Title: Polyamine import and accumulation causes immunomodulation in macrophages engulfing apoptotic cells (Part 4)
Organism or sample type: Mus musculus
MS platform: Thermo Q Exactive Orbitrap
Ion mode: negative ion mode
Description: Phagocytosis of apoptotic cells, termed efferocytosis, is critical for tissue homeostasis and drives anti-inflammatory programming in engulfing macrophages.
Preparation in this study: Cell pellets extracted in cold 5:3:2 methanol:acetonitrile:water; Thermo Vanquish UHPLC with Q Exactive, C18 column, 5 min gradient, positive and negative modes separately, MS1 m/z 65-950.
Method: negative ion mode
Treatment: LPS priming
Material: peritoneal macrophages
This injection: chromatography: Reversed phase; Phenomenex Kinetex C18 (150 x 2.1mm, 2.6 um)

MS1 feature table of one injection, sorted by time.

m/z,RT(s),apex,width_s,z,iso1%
202.902,228,4.4e4,3,-,-
201.903,228,4.2e4,3,-,-
242.872,228,3.9e4,3,-,-
236.870,228,3.0e4,5,-,-
206.905,228,2.2e4,4,-,-
203.904,228,2.2e4,3,-,-
237.870,228,5.8e4,6,-,-
234.871,228,5.0e4,6,-,-
140.001,228,3.6e4,21,-,-
426.022,228,2.9e4,12,-,-
296.937,228,2.1e4,3,-,-
153.029,228,1.6e4,2,-,-
580.361,228,1.3e4,2,-,-
132.981,229,5.6e4,6,-,-
337.796,229,1.4e4,4,-,-
182.988,230,3.2e4,4,-,-
118.950,230,2.0e4,6,-,-
190.061,230,1.4e4,3,-,-
299.098,230,1.3e5,12,-,-
98.965,230,4.9e4,12,-,-
194.945,230,2.6e4,10,-,-
132.945,230,2.2e4,16,-,-
178.972,230,4.4e4,7,-,-
136.897,230,3.0e4,5,-,-
199.169,230,1.8e4,2,-,-
151.014,230,1.3e4,4,-,-
284.267,230,1.1e4,3,-,-
255.232,231,5.4e4,21,-,-
275.878,231,1.3e4,6,-,-
115.989,231,4.7e4,29,-,-
171.076,231,3.6e4,25,-,-
158.924,231,3.4e4,10,-,-
129.044,231,2.8e4,19,-,-
156.920,231,2.6e4,8,-,-
274.872,231,1.9e4,4,-,-
117.986,231,1.8e4,5,-,-
327.863,231,1.8e4,6,-,-
181.008,231,1.6e4,5,-,-
130.991,232,4.4e4,13,-,-
207.105,232,2.5e4,22,-,-
